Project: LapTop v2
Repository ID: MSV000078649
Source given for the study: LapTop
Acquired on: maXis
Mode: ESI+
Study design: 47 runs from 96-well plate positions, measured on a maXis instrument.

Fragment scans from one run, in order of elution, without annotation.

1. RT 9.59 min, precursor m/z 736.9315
strong (>30%): 158.9824 226.9759 362.9634 430.9558
medium (5-30%): 227.9821 228.9803 265.9885 294.9659 295.9734 298.0070 354.9360 363.9683 431.9520 498.9564 566.9566 567.9543 634.9357 665.5435 670.5241 694.1957 700.0291 733.6292

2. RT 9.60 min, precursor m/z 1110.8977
strong (>30%): 158.9845 226.9753 362.9648 430.9592 498.9553 566.9515 702.9402 770.9323 838.9264
medium (5-30%): 227.9836 294.9767 634.9408 906.9196 940.9263 941.9622 974.9109 975.4132 1005.1453 1012.1622 1037.2113 1042.9060 1043.9360

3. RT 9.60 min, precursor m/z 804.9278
strong (>30%): 226.9755 362.9656 430.9566
medium (5-30%): 158.9816 227.9814 228.9759 265.9903 294.9677 401.9823 431.9546 437.2216 498.9500 566.9451 634.9593 672.3431 702.9326 703.9321 769.5979 770.9290 783.2797 802.1649 803.1568

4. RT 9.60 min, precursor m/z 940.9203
strong (>30%): 226.9757 362.9661 430.9562 566.9502
medium (5-30%): 158.9789 265.9921 294.9689 401.9806 431.0380 447.9651 498.9506 566.9905 624.9248 702.9388 703.9221 736.0923 743.5676 770.9325 779.5607 838.9252 879.5822 906.9222

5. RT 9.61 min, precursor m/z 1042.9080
strong (>30%): 226.9758 362.9638 430.9589 498.9541 566.9431 634.9395 770.9271
medium (5-30%): 158.9788 227.9747 265.9926 294.9616 702.9360 703.9435 771.0469 771.9309 838.9270 839.9326 906.9246 907.9232 911.6005 974.9085 1042.9105

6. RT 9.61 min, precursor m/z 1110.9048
strong (>30%): 226.9751
medium (5-30%): 158.9813 227.9772 294.9698 362.9633 363.9639 430.9573 431.9549 498.9500 566.9492 634.9435 702.9399 838.9222 1110.8995
weak (<5%): 160.0480 906.9366

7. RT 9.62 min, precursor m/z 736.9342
strong (>30%): 226.9749 362.9655 430.9561
medium (5-30%): 158.9808 227.9771 265.9955 294.9673 364.9658 431.9604 498.9486 499.9495 566.9475 634.9405 702.9351
weak (<5%): 74.9729 77.8849 195.0658 567.0013 704.0165 711.3965

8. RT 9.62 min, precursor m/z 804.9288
strong (>30%): 158.9808 226.9756 362.9637 430.9594
medium (5-30%): 265.9864 294.9695 431.9555 498.9483 500.9488 566.9431 634.9479 636.9395 702.9325 770.9332 782.2657 783.9504 796.8725
weak (<5%): 214.0051 226.9279 227.9807 394.2626 774.7529

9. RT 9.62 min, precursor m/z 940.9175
strong (>30%): 158.9810 226.9755 362.9633 430.9604 498.9469
medium (5-30%): 294.9629 295.9844 307.1314 363.9722 431.9647 529.7040 566.9503 605.9671 634.9580 635.9371 702.9313 749.4630 770.9235 838.9260 857.6929 906.9110 939.2430

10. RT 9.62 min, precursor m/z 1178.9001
strong (>30%): 226.9750 362.9633 430.9587
medium (5-30%): 90.9878 158.9807 227.9775 294.9692 363.9701 431.9600 498.9507 566.9475 634.9428 702.9337 770.9238 838.9229 906.8981 1042.8789 1178.9078
weak (<5%): 430.8506 906.9168

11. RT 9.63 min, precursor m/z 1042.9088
strong (>30%): 226.9511 362.9264
medium (5-30%): 158.9631 294.9391 363.9195 430.9129 498.9011 566.8807 634.8696
weak (<5%): 228.9567 431.9143 702.8627

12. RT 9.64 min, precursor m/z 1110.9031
strong (>30%): 158.9632 226.9505 362.9265 430.9132 498.9032 566.8879 634.8744 702.8563 838.8324 906.8257
medium (5-30%): 158.9313 192.1153 227.9515 347.9245 349.2722 432.9068 770.8582 772.8736 974.8181 975.8113 1008.8194 1042.7969

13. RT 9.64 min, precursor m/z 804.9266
strong (>30%): 226.9514 362.9262 430.9149
medium (5-30%): 60.9667 158.9629 197.8435 198.9751 248.1650 294.9390 360.1969 469.9157 472.7112 498.8984 566.8829 567.8845 634.8731 634.9994 702.8642 770.8545 796.8055 801.6058 801.6369

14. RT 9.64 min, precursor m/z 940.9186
strong (>30%): 158.9644 226.9505 362.9206 430.9105 566.8848 770.8491 838.8561
medium (5-30%): 226.9896 240.9661 294.9462 374.9003 430.4322 430.9728 469.9331 533.1964 634.8685 760.7922 839.8283 879.5407 906.8394 913.3246 921.4496

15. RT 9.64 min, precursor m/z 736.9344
strong (>30%): 158.9649 226.9519 362.9264 430.9162
medium (5-30%): 159.9683 163.0362 219.0945 227.9539 230.9265 265.9629 294.9399 365.1287 366.1427 432.9175 498.8961 500.8832 515.3577 519.3334 566.8865 634.8777 733.3510 734.3529

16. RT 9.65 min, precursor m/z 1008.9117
strong (>30%): 226.9526 362.9246 430.9100 906.8298 974.7935
medium (5-30%): 90.9767 219.9047 308.9732 364.9375 401.9538 470.9402 498.9006 597.3413 634.8893 635.9117 636.9953 702.5240 702.8571 770.8505 819.7752 838.8294 907.8352

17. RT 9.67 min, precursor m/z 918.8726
strong (>30%): 158.9626 226.9499 321.9372 442.8631
medium (5-30%): 143.9427 176.9774 226.9911 280.9161 299.9179 306.8964 308.9176 342.9171 381.1291 395.2487 411.9344 453.9472 475.2356 510.8514 560.7547 678.0795 714.6622 773.7646
